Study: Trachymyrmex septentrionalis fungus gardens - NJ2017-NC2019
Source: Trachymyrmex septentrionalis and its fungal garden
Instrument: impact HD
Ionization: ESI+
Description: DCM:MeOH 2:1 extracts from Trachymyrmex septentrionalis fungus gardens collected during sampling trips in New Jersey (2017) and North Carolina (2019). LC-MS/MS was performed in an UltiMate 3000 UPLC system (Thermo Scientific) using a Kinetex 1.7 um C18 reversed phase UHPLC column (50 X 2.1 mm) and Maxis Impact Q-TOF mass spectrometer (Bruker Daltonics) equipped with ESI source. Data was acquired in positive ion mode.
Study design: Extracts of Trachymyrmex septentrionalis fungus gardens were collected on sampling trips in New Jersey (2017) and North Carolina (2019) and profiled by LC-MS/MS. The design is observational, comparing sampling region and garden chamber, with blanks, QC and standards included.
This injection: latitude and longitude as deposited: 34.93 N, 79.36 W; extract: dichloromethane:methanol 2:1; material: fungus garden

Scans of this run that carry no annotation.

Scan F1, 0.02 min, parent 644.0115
455.9793 : 48; 582.0164 : 103; 602.0186 : 246; 603.0275 : 56; 644.0099 : 1000

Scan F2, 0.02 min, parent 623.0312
331.9432 : 98; 393.9640 : 181; 413.9704 : 113; 415.9660 : 117; 455.9825 : 177; 475.9912 : 184; 477.9854 : 301; 540.0039 : 889; 558.0145 : 306; 623.0319 : 1000

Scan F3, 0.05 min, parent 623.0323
331.9447 : 103; 393.9638 : 189; 413.9705 : 107; 415.9672 : 114; 455.9828 : 170; 475.9901 : 183; 477.9848 : 336; 540.0040 : 857; 558.0158 : 282; 623.0316 : 1000

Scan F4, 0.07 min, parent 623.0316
331.9438 : 97; 393.9639 : 185; 413.9711 : 120; 415.9666 : 132; 455.9832 : 153; 475.9890 : 194; 477.9853 : 349; 540.0037 : 872; 558.0154 : 286; 623.0315 : 1000

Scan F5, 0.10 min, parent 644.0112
455.9844 : 51; 582.0179 : 71; 602.0200 : 422; 603.0227 : 74; 637.9991 : 56; 644.0110 : 1000

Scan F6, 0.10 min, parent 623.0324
331.9434 : 107; 393.9637 : 187; 413.9709 : 120; 415.9665 : 104; 455.9820 : 159; 475.9896 : 190; 477.9857 : 322; 540.0032 : 837; 558.0149 : 283; 623.0310 : 1000

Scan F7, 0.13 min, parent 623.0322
331.9441 : 103; 393.9640 : 181; 413.9709 : 114; 415.9661 : 116; 455.9839 : 169; 475.9900 : 169; 477.9854 : 326; 540.0043 : 857; 558.0145 : 281; 623.0323 : 1000

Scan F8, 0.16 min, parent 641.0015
602.0264 : 1000; 603.0270 : 170; 622.0291 : 164; 640.9994 : 147

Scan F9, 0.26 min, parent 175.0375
79.0226 : 235; 93.0398 : 138; 94.0358 : 262; 96.0517 : 1000; 97.0555 : 152; 108.0533 : 147; 114.0644 : 790; 118.0597 : 190; 138.1040 : 899; 156.1161 : 638

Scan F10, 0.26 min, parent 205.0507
84.0494 : 82; 84.9979 : 1000; 86.0036 : 63; 96.0163 : 108; 99.0154 : 63; 100.0470 : 83; 118.0614 : 275; 129.0547 : 68; 144.0783 : 120; 145.0259 : 97

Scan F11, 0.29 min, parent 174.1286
79.0221 : 132; 81.0258 : 127; 81.0390 : 130; 94.0363 : 261; 96.0518 : 1000; 98.9470 : 113; 114.0646 : 583; 138.1036 : 451; 156.1168 : 215; 174.1286 : 438

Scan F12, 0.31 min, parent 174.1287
79.0224 : 150; 81.0260 : 122; 81.0380 : 166; 93.0385 : 162; 94.0356 : 363; 96.0515 : 1000; 114.0644 : 672; 138.1036 : 658; 156.1158 : 338; 174.1283 : 754

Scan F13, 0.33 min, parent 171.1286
79.0235 : 120; 81.0260 : 134; 81.0391 : 116; 94.0357 : 240; 96.0516 : 1000; 114.0645 : 840; 122.0707 : 194; 136.0887 : 113; 138.1041 : 289; 156.1158 : 152

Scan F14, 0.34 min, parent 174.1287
70.0319 : 220; 71.0286 : 141; 79.0231 : 169; 81.0376 : 162; 94.0356 : 295; 96.0520 : 1000; 114.0645 : 788; 138.1039 : 604; 156.1170 : 292; 174.1281 : 506

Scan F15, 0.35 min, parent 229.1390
70.0323 : 203; 83.0194 : 43; 84.0500 : 62; 85.0083 : 53; 96.0516 : 82; 114.0282 : 109; 124.0491 : 100; 142.0627 : 1000; 149.0482 : 43; 229.1389 : 816

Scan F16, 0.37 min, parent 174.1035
70.0323 : 228; 71.0274 : 709; 86.0292 : 184; 87.0137 : 1000; 96.0513 : 186; 114.0645 : 214; 130.0393 : 149; 138.1052 : 159; 146.0375 : 175; 174.1032 : 979

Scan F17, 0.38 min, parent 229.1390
70.0316 : 155; 96.0515 : 114; 111.0161 : 55; 114.0292 : 76; 114.0649 : 53; 124.0511 : 91; 142.0625 : 1000; 143.0660 : 46; 170.0603 : 37; 229.1387 : 884

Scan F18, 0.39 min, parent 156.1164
58.0313 : 186; 79.0216 : 207; 81.0378 : 308; 83.0181 : 278; 84.0489 : 142; 96.0517 : 260; 98.0680 : 1000; 138.1037 : 237; 140.1187 : 252; 156.1159 : 261

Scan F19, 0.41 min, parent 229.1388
70.0321 : 150; 96.0515 : 91; 111.0160 : 74; 114.0290 : 143; 114.0653 : 42; 124.0498 : 59; 142.0627 : 1000; 143.0652 : 39; 170.0614 : 42; 229.1388 : 823

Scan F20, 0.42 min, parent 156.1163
67.0199 : 46; 70.0320 : 59; 79.0218 : 67; 81.0385 : 209; 83.0189 : 59; 96.0512 : 59; 98.0679 : 1000; 99.0687 : 53; 138.1036 : 96; 140.1205 : 176

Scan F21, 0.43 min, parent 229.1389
70.0311 : 186; 96.0520 : 86; 109.0372 : 42; 111.0170 : 70; 114.0279 : 68; 124.0511 : 49; 126.0678 : 50; 142.0630 : 1000; 143.0650 : 51; 229.1384 : 852

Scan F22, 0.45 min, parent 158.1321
79.0228 : 92; 81.0386 : 302; 84.0496 : 72; 96.0525 : 48; 98.0678 : 1000; 99.0706 : 74; 112.0851 : 67; 140.1199 : 798; 141.1236 : 123; 158.1320 : 509

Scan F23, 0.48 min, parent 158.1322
70.0315 : 25; 79.0228 : 55; 81.0391 : 241; 84.0507 : 43; 98.0678 : 1000; 99.0705 : 43; 112.0848 : 29; 140.1201 : 510; 141.1219 : 65; 158.1321 : 458

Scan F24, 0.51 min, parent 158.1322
72.9040 : 39; 81.0382 : 210; 91.0242 : 43; 98.0679 : 1000; 99.0698 : 69; 112.0844 : 39; 130.0414 : 58; 140.1199 : 442; 141.1223 : 47; 158.1322 : 401

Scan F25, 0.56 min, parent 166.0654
77.0068 : 51; 79.0225 : 58; 91.0246 : 123; 93.0403 : 82; 103.0261 : 910; 104.0297 : 63; 107.0211 : 42; 118.0389 : 32; 120.0546 : 1000; 121.0579 : 72

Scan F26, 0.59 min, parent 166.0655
77.0064 : 40; 79.0218 : 49; 91.0252 : 142; 93.0405 : 96; 95.0199 : 41; 103.0261 : 953; 104.0299 : 81; 107.0210 : 38; 120.0545 : 1000; 121.0583 : 83

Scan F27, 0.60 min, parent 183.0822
77.0072 : 152; 79.0230 : 111; 91.0250 : 252; 95.0192 : 254; 105.0426 : 167; 107.0211 : 1000; 109.0373 : 191; 119.0589 : 98; 131.0259 : 106; 132.0333 : 119

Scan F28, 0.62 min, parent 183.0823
77.0072 : 153; 79.0225 : 219; 91.0248 : 356; 93.0407 : 162; 95.0195 : 471; 105.0429 : 129; 107.0219 : 1000; 115.0278 : 129; 123.0541 : 139; 131.0255 : 136

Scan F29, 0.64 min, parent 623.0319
331.9452 : 142; 393.9641 : 227; 413.9709 : 144; 415.9662 : 133; 455.9830 : 192; 475.9893 : 225; 477.9848 : 402; 540.0038 : 953; 558.0147 : 323; 623.0319 : 1000

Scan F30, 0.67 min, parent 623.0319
331.9456 : 118; 393.9639 : 215; 413.9713 : 142; 415.9664 : 135; 455.9837 : 195; 475.9895 : 224; 477.9858 : 374; 540.0042 : 1000; 558.0151 : 327; 623.0319 : 999

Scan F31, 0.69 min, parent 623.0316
331.9441 : 125; 393.9624 : 217; 413.9707 : 127; 415.9656 : 134; 455.9832 : 180; 475.9901 : 211; 477.9855 : 345; 540.0042 : 950; 558.0142 : 327; 623.0313 : 1000

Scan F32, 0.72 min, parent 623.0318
331.9450 : 121; 393.9645 : 223; 413.9705 : 139; 415.9666 : 130; 455.9832 : 189; 475.9901 : 208; 477.9853 : 338; 540.0042 : 902; 558.0150 : 284; 623.0322 : 1000

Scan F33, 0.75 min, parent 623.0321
331.9442 : 119; 393.9640 : 210; 413.9708 : 147; 415.9675 : 137; 455.9838 : 200; 475.9904 : 195; 477.9854 : 394; 540.0042 : 969; 558.0153 : 303; 623.0323 : 1000

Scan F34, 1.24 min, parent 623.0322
331.9445 : 114; 393.9644 : 216; 413.9709 : 136; 415.9669 : 139; 455.9835 : 200; 475.9904 : 209; 477.9851 : 378; 540.0035 : 909; 558.0156 : 312; 623.0315 : 1000

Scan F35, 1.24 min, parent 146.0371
77.0067 : 34; 91.0245 : 123; 94.0363 : 15; 95.0221 : 12; 104.0217 : 43; 105.0190 : 21; 117.0308 : 113; 118.0380 : 65; 128.0238 : 67; 146.0369 : 1000

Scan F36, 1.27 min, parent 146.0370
65.0054 : 11; 77.0071 : 35; 91.0248 : 167; 95.0192 : 18; 104.0213 : 81; 105.0192 : 23; 117.0313 : 95; 118.0380 : 88; 128.0247 : 77; 146.0370 : 1000

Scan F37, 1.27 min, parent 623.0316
331.9448 : 97; 393.9652 : 182; 413.9709 : 124; 415.9663 : 120; 455.9833 : 169; 475.9891 : 181; 477.9864 : 337; 540.0042 : 879; 558.0162 : 271; 623.0314 : 1000

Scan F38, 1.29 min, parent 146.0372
65.0048 : 14; 77.0065 : 43; 91.0247 : 180; 95.0202 : 20; 104.0221 : 62; 105.0144 : 31; 117.0311 : 120; 118.0390 : 86; 128.0250 : 77; 146.0370 : 1000

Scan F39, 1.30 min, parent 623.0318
331.9440 : 101; 393.9635 : 191; 413.9709 : 117; 415.9661 : 96; 455.9839 : 171; 475.9893 : 195; 477.9850 : 326; 540.0038 : 898; 558.0152 : 274; 623.0318 : 1000

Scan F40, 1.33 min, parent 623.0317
393.9642 : 158; 413.9705 : 117; 415.9659 : 94; 455.9823 : 146; 475.9899 : 162; 477.9858 : 312; 540.0038 : 855; 541.0073 : 88; 558.0160 : 266; 623.0312 : 1000

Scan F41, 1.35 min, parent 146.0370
77.0067 : 46; 91.0245 : 131; 95.0209 : 14; 104.0223 : 71; 105.0152 : 9; 117.0306 : 113; 118.0388 : 75; 119.0428 : 10; 128.0249 : 76; 146.0371 : 1000

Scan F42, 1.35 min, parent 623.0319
331.9443 : 105; 393.9641 : 198; 413.9715 : 123; 415.9668 : 120; 455.9834 : 186; 475.9899 : 214; 477.9853 : 373; 540.0039 : 935; 558.0156 : 325; 623.0314 : 1000

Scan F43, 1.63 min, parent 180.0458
77.0068 : 227; 91.0248 : 139; 92.0277 : 46; 95.0193 : 77; 103.0263 : 49; 105.0059 : 1000; 106.0086 : 47; 120.0552 : 103

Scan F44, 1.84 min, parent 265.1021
91.0242 : 103; 105.0422 : 53; 131.0599 : 52; 143.0604 : 88; 149.0727 : 89; 265.1038 : 1000

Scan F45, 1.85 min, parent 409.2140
140.0443 : 80; 171.0638 : 36; 179.0465 : 41; 209.0967 : 1000; 210.1011 : 109; 221.0610 : 103; 223.0782 : 602; 224.0793 : 71; 225.0575 : 50; 225.0914 : 139

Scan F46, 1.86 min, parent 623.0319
331.9440 : 115; 393.9641 : 196; 413.9709 : 141; 415.9672 : 134; 455.9826 : 173; 475.9893 : 205; 477.9860 : 363; 540.0037 : 927; 558.0145 : 293; 623.0322 : 1000

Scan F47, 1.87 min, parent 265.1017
79.0243 : 54; 93.0410 : 67; 109.0749 : 66; 119.0590 : 58; 120.0547 : 83; 143.0629 : 56; 145.0794 : 89; 160.0990 : 64; 222.0943 : 117; 265.1028 : 1000

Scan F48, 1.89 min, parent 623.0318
331.9435 : 127; 393.9636 : 251; 413.9714 : 123; 415.9654 : 134; 455.9838 : 185; 475.9895 : 206; 477.9849 : 380; 540.0043 : 923; 558.0153 : 328; 623.0317 : 1000

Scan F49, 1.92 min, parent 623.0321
331.9437 : 111; 393.9649 : 210; 413.9714 : 116; 415.9669 : 109; 455.9820 : 157; 475.9897 : 180; 477.9859 : 305; 540.0041 : 859; 558.0162 : 277; 623.0316 : 1000

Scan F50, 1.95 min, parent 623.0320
331.9443 : 100; 393.9641 : 212; 413.9703 : 152; 415.9670 : 107; 455.9824 : 192; 475.9906 : 201; 477.9855 : 342; 540.0040 : 943; 558.0157 : 297; 623.0317 : 1000

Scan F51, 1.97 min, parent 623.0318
331.9443 : 117; 393.9644 : 215; 413.9719 : 146; 415.9679 : 155; 455.9830 : 203; 475.9904 : 236; 477.9861 : 385; 540.0040 : 1000; 558.0160 : 328; 623.0321 : 985

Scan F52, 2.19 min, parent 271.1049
105.0418 : 73; 107.0578 : 54; 119.0586 : 104; 131.0605 : 92; 149.0365 : 62; 149.0714 : 60; 151.0170 : 1000; 151.0528 : 51; 152.0191 : 81; 179.0504 : 129

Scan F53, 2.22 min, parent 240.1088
79.0232 : 150; 91.0242 : 286; 93.0050 : 167; 93.0397 : 173; 105.0435 : 138; 107.0214 : 328; 119.0596 : 560; 147.0572 : 348; 165.0706 : 1000; 166.0721 : 113

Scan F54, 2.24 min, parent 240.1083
79.0227 : 399; 91.0252 : 525; 93.0402 : 197; 105.0418 : 133; 107.0217 : 407; 109.0379 : 132; 117.0433 : 157; 119.0599 : 551; 147.0579 : 232; 165.0692 : 1000

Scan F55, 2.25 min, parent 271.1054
91.0241 : 75; 105.0414 : 83; 107.0595 : 102; 121.0766 : 68; 125.0338 : 92; 145.0792 : 103; 151.0165 : 1000; 152.0209 : 107; 179.0508 : 116; 269.1230 : 85

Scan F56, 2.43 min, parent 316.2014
81.0380 : 109; 84.0500 : 87; 102.0634 : 1000; 105.0416 : 69; 109.0373 : 70; 115.0122 : 78; 123.0911 : 239; 128.0811 : 103; 243.1187 : 93; 316.2008 : 203

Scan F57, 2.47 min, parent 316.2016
81.0386 : 142; 84.0498 : 119; 102.0632 : 1000; 115.0136 : 106; 123.0915 : 363; 128.0827 : 74; 145.0774 : 62; 168.0818 : 46; 243.1194 : 51; 316.2005 : 160

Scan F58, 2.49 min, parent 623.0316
331.9450 : 129; 393.9650 : 223; 413.9715 : 144; 415.9667 : 130; 455.9837 : 186; 475.9898 : 212; 477.9853 : 347; 540.0038 : 905; 558.0137 : 288; 623.0320 : 1000

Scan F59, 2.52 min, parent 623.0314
331.9443 : 122; 393.9644 : 226; 413.9705 : 138; 415.9661 : 144; 455.9829 : 187; 475.9905 : 222; 477.9855 : 338; 540.0040 : 1000; 558.0151 : 339; 623.0319 : 970

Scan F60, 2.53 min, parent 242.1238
79.0221 : 277; 81.0389 : 158; 91.0244 : 255; 93.0403 : 1000; 95.0566 : 169; 109.0745 : 246; 119.0597 : 190; 121.0750 : 327; 135.0566 : 170; 137.0719 : 164

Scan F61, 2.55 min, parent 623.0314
331.9445 : 89; 393.9639 : 197; 413.9712 : 121; 415.9661 : 109; 455.9832 : 185; 475.9885 : 174; 477.9861 : 335; 540.0037 : 873; 558.0145 : 286; 623.0313 : 1000

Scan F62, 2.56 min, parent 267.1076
105.0426 : 238; 107.0586 : 174; 119.0592 : 176; 131.0626 : 277; 133.0778 : 198; 143.0611 : 194; 145.0784 : 285; 161.0755 : 170; 163.0540 : 149; 267.1069 : 1000

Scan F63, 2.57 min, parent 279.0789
92.0200 : 272; 108.0168 : 656; 122.0453 : 99; 124.0615 : 1000; 125.0645 : 59; 155.9892 : 459; 186.0141 : 266; 204.0261 : 517; 213.0967 : 200; 279.0779 : 115

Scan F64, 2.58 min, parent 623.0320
331.9440 : 112; 393.9643 : 194; 413.9702 : 117; 415.9663 : 118; 455.9830 : 166; 475.9886 : 178; 477.9852 : 333; 540.0041 : 930; 558.0138 : 286; 623.0319 : 1000

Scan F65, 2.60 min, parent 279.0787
92.0199 : 272; 108.0169 : 614; 122.0456 : 91; 124.0614 : 1000; 125.0637 : 54; 155.9895 : 387; 186.0137 : 283; 204.0260 : 532; 213.0966 : 198; 279.0783 : 120

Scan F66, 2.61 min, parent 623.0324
393.9647 : 197; 413.9723 : 129; 415.9674 : 114; 455.9821 : 163; 475.9904 : 203; 477.9868 : 313; 540.0044 : 912; 541.0067 : 90; 558.0157 : 286; 623.0315 : 1000

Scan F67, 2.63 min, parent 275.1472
83.0556 : 340; 85.0085 : 330; 91.0248 : 354; 108.0168 : 672; 119.0596 : 365; 124.0616 : 1000; 154.1006 : 557; 155.9894 : 360; 164.0860 : 342; 204.0264 : 393

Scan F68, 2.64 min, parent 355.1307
95.0198 : 521; 121.0028 : 186; 121.0393 : 110; 135.0557 : 86; 139.0150 : 1000; 143.0614 : 65; 145.0414 : 193; 163.0542 : 281; 181.0665 : 83; 353.1461 : 83

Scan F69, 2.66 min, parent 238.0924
91.0237 : 95; 93.0394 : 57; 105.0424 : 82; 107.0581 : 129; 111.0174 : 53; 121.0026 : 1000; 121.0388 : 150; 135.0571 : 129; 145.0414 : 73; 163.0535 : 193

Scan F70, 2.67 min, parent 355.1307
95.0194 : 600; 107.0580 : 895; 139.0155 : 872; 145.0775 : 551; 149.0373 : 1000; 157.0777 : 612; 165.0695 : 654; 211.1310 : 703; 253.1438 : 896; 271.1561 : 902

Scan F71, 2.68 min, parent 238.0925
79.0226 : 66; 91.0243 : 142; 105.0424 : 126; 107.0581 : 158; 111.0182 : 84; 121.0027 : 1000; 121.0389 : 143; 135.0557 : 110; 145.0418 : 61; 163.0539 : 166

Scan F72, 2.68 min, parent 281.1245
105.0418 : 202; 108.0173 : 238; 119.0596 : 184; 124.0609 : 688; 131.0611 : 196; 145.0772 : 243; 159.0949 : 177; 161.0768 : 203; 204.0257 : 253; 281.1237 : 1000

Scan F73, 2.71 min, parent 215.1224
67.0207 : 109; 70.9801 : 166; 95.0558 : 247; 99.0154 : 184; 109.0737 : 195; 119.0592 : 123; 154.1002 : 137; 155.0845 : 1000; 156.0720 : 126; 215.1239 : 181

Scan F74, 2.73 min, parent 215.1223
91.0243 : 220; 95.0560 : 420; 99.0170 : 173; 105.0424 : 162; 109.0745 : 171; 119.0597 : 208; 137.0726 : 195; 154.1008 : 636; 155.0849 : 1000; 215.1213 : 221

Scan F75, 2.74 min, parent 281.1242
105.0424 : 118; 119.0602 : 134; 124.0609 : 165; 143.0609 : 120; 145.0763 : 165; 157.0784 : 157; 159.0973 : 175; 161.0757 : 124; 279.1057 : 134; 281.1235 : 1000

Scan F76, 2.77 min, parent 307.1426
119.0593 : 424; 131.0598 : 491; 157.0797 : 554; 159.0953 : 443; 169.0806 : 508; 187.0922 : 491; 199.1289 : 467; 227.1270 : 743; 245.1386 : 457; 307.1412 : 1000

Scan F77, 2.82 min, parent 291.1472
105.0421 : 416; 119.0595 : 427; 143.0624 : 404; 145.0780 : 364; 157.0794 : 604; 159.0952 : 418; 169.0800 : 529; 171.0965 : 402; 227.1273 : 1000; 245.1386 : 396

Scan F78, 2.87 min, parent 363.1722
201.0730 : 278; 223.0960 : 121; 224.1032 : 168; 225.1111 : 229; 239.0910 : 113; 263.1298 : 167; 281.1414 : 1000; 282.1449 : 143; 299.1532 : 431; 327.1478 : 187

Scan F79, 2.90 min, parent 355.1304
95.0200 : 516; 121.0026 : 273; 121.0388 : 407; 135.0569 : 78; 139.0153 : 1000; 140.0191 : 93; 163.0540 : 167; 181.0661 : 74; 353.1487 : 74; 353.1849 : 135

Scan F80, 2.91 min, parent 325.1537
105.0422 : 193; 119.0610 : 209; 145.0783 : 212; 149.0747 : 224; 159.0594 : 205; 159.0953 : 220; 173.0758 : 194; 259.1545 : 176; 323.1349 : 495; 325.1543 : 1000

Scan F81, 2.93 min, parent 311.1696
145.0789 : 136; 159.0955 : 108; 183.0967 : 115; 189.1070 : 140; 193.0825 : 162; 207.0994 : 203; 221.1163 : 162; 249.1494 : 375; 309.1571 : 197; 311.1724 : 1000

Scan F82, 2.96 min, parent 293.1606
93.0400 : 217; 95.0203 : 204; 143.0621 : 214; 145.0782 : 239; 157.0799 : 225; 159.0570 : 207; 159.0955 : 260; 171.0948 : 204; 291.1472 : 253; 293.1615 : 1000

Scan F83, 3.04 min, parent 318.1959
198.1093 : 31; 199.1163 : 27; 216.1212 : 12; 217.1285 : 8; 272.1529 : 9; 287.1746 : 11; 300.1849 : 251; 301.1878 : 48; 316.1836 : 8; 318.1961 : 1000

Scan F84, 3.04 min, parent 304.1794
157.0756 : 10; 184.0925 : 52; 185.1008 : 42; 240.1594 : 20; 271.1440 : 29; 286.1682 : 1000; 287.1718 : 168; 288.1759 : 18; 304.1797 : 192

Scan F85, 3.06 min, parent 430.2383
99.0152 : 73; 102.0631 : 51; 115.0129 : 128; 123.0916 : 172; 159.0436 : 333; 176.0719 : 44; 216.1064 : 1000; 217.1095 : 139; 242.1243 : 62; 430.2396 : 78

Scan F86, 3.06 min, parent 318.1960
119.0591 : 16; 157.0794 : 16; 159.0947 : 32; 169.0797 : 17; 198.1084 : 43; 199.1180 : 25; 300.1847 : 284; 301.1886 : 58; 316.1803 : 20; 318.1964 : 1000

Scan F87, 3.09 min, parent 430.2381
81.0389 : 65; 99.0148 : 74; 102.0637 : 75; 115.0119 : 126; 123.0916 : 188; 159.0438 : 342; 176.0727 : 76; 216.1063 : 1000; 217.1099 : 143; 430.2383 : 89

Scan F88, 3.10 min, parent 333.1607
185.0751 : 169; 189.0724 : 194; 225.1118 : 339; 227.0904 : 251; 227.1503 : 181; 252.1610 : 290; 269.1407 : 488; 298.1698 : 1000; 299.1725 : 271; 333.1628 : 307

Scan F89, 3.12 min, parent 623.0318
393.9649 : 201; 413.9699 : 136; 415.9672 : 124; 455.9832 : 184; 475.9893 : 205; 477.9867 : 330; 540.0041 : 921; 541.0070 : 107; 558.0167 : 275; 623.0321 : 1000

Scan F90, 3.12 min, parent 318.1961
198.1096 : 35; 199.1164 : 25; 213.1107 : 12; 255.1611 : 14; 285.1618 : 11; 300.1850 : 1000; 301.1885 : 175; 302.1910 : 25; 318.1967 : 168

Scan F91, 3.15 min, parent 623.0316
393.9637 : 184; 413.9709 : 117; 415.9669 : 98; 455.9834 : 166; 475.9893 : 168; 477.9857 : 313; 540.0043 : 819; 541.0062 : 99; 558.0153 : 265; 623.0314 : 1000

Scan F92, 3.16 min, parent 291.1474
131.0603 : 220; 157.0784 : 285; 159.0937 : 189; 171.0965 : 198; 183.0971 : 224; 185.1126 : 242; 199.1318 : 254; 227.1263 : 1000; 245.1390 : 276; 291.1468 : 187

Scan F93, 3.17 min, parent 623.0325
393.9643 : 222; 413.9715 : 147; 415.9666 : 140; 455.9837 : 200; 475.9906 : 228; 477.9854 : 359; 540.0044 : 966; 541.0059 : 114; 558.0162 : 333; 623.0325 : 1000

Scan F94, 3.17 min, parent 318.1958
105.0420 : 28; 119.0599 : 30; 155.0645 : 27; 198.1099 : 45; 199.1183 : 34; 254.1767 : 135; 298.1701 : 33; 300.1846 : 1000; 301.1886 : 186; 318.1956 : 100

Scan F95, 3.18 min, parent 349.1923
147.0573 : 110; 183.0609 : 135; 203.0888 : 239; 207.0986 : 106; 225.1113 : 581; 265.1461 : 209; 283.1568 : 1000; 284.1605 : 202; 311.1538 : 102; 329.1646 : 251

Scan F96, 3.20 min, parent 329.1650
131.0613 : 224; 159.0590 : 1000; 160.0616 : 186; 209.1155 : 193; 250.1219 : 349; 251.1278 : 202; 265.1465 : 415; 268.1326 : 319; 283.1572 : 264; 329.1652 : 617

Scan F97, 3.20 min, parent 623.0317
331.9435 : 110; 393.9647 : 189; 413.9702 : 125; 415.9674 : 112; 455.9821 : 166; 475.9903 : 206; 477.9859 : 361; 540.0042 : 920; 558.0141 : 307; 623.0314 : 1000

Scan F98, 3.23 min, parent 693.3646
265.1460 : 61; 283.1219 : 56; 283.1571 : 644; 284.1606 : 151; 311.1536 : 477; 312.1568 : 113; 329.1650 : 1000; 330.1686 : 226; 347.1762 : 645; 348.1799 : 166

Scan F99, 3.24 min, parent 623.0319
393.9643 : 193; 413.9722 : 114; 415.9665 : 123; 455.9844 : 149; 475.9901 : 190; 477.9855 : 331; 540.0042 : 850; 541.0076 : 84; 558.0152 : 248; 623.0313 : 1000

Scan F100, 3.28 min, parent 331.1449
173.0400 : 119; 183.0615 : 116; 187.0565 : 450; 207.0995 : 118; 224.1029 : 134; 225.0758 : 121; 225.1115 : 433; 249.1500 : 101; 267.1251 : 1000; 268.1281 : 146

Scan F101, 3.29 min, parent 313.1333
143.0611 : 275; 155.0630 : 275; 171.0591 : 355; 187.0566 : 608; 195.0981 : 280; 207.0981 : 315; 224.1016 : 281; 225.1119 : 514; 249.1479 : 327; 267.1248 : 1000

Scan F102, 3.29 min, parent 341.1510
93.0408 : 100; 105.0421 : 163; 107.0579 : 51; 119.0596 : 56; 121.0754 : 185; 131.0614 : 211; 147.0579 : 76; 149.0736 : 1000; 150.0771 : 65; 167.0859 : 50

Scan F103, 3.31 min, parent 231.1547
82.0343 : 128; 85.0092 : 601; 87.0132 : 135; 93.0402 : 188; 95.0563 : 147; 105.0411 : 120; 128.1183 : 858; 138.1043 : 143; 156.1164 : 1000; 171.1177 : 518

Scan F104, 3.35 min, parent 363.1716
159.0952 : 635; 197.1137 : 733; 225.1116 : 720; 253.1447 : 630; 281.1407 : 1000; 283.1579 : 706; 299.1534 : 853; 301.1662 : 570; 361.1895 : 785; 363.1697 : 778

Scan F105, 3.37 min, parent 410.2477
133.0769 : 599; 135.0926 : 622; 147.0939 : 758; 149.1097 : 438; 161.1107 : 602; 173.1127 : 925; 243.1963 : 978; 261.2078 : 604; 271.1917 : 904; 289.2047 : 1000

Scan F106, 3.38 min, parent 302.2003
131.0610 : 9; 145.0773 : 9; 157.0797 : 12; 198.1098 : 13; 200.1250 : 69; 201.1331 : 37; 272.1509 : 16; 287.1772 : 22; 300.1844 : 107; 302.2005 : 1000

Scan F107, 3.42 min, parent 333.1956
119.0596 : 696; 133.0771 : 627; 145.0779 : 1000; 147.0572 : 838; 147.0938 : 702; 157.0794 : 608; 159.0959 : 812; 171.0966 : 617; 211.1314 : 608; 269.1770 : 750

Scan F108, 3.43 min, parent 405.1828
107.0582 : 68; 145.0786 : 114; 147.0571 : 84; 159.0949 : 106; 251.1106 : 103; 283.1574 : 75; 385.1549 : 167; 387.1741 : 85; 403.1674 : 280; 405.1814 : 1000

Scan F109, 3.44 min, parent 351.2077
119.0596 : 560; 121.0752 : 818; 133.0767 : 517; 145.0782 : 566; 147.0576 : 609; 159.0956 : 576; 173.1123 : 936; 197.1136 : 505; 233.1379 : 1000; 331.1805 : 502

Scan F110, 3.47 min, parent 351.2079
121.0753 : 792; 133.0770 : 676; 145.0778 : 881; 147.0573 : 777; 159.0953 : 857; 161.1112 : 819; 173.1120 : 884; 199.1301 : 798; 269.1779 : 1000; 287.1888 : 785

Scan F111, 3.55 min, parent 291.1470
131.0610 : 438; 143.0623 : 492; 145.0785 : 600; 147.0579 : 451; 159.0956 : 590; 185.1151 : 552; 189.0715 : 402; 199.1305 : 639; 227.1264 : 1000; 245.1387 : 833

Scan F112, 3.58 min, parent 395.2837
95.0562 : 408; 107.0581 : 383; 119.0590 : 389; 121.0754 : 393; 133.0767 : 442; 135.0928 : 430; 145.0778 : 547; 147.0937 : 489; 159.0949 : 388; 395.2834 : 1000

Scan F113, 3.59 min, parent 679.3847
175.0913 : 161; 201.0734 : 292; 269.1771 : 740; 270.1809 : 170; 283.1572 : 698; 297.1733 : 227; 315.1847 : 284; 329.1653 : 1000; 330.1685 : 285; 347.1770 : 530

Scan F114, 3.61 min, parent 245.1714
85.0092 : 459; 109.0735 : 235; 123.0196 : 218; 131.0612 : 206; 142.1360 : 1000; 145.0774 : 206; 159.0956 : 217; 170.1339 : 673; 185.1342 : 467; 201.1453 : 197

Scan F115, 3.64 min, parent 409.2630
107.0586 : 477; 121.0754 : 551; 133.0769 : 537; 145.0777 : 599; 147.0938 : 489; 173.1128 : 444; 175.1282 : 455; 253.1819 : 526; 407.1974 : 1000; 409.2616 : 808

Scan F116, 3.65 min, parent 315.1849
131.0612 : 353; 133.0398 : 274; 145.0780 : 383; 147.0576 : 1000; 155.0640 : 279; 157.0790 : 280; 163.0907 : 451; 211.1314 : 386; 255.1598 : 279; 315.1845 : 400

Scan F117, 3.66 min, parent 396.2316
121.0754 : 313; 145.0775 : 292; 147.0937 : 211; 159.0958 : 343; 163.0900 : 231; 173.1126 : 235; 229.1797 : 679; 257.1762 : 1000; 258.1787 : 177; 275.1873 : 591

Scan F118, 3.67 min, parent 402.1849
145.0415 : 363; 147.0575 : 114; 199.0570 : 81; 238.1209 : 58; 253.1445 : 255; 254.1477 : 53; 281.1412 : 92; 299.1528 : 1000; 300.1562 : 194; 327.1493 : 128
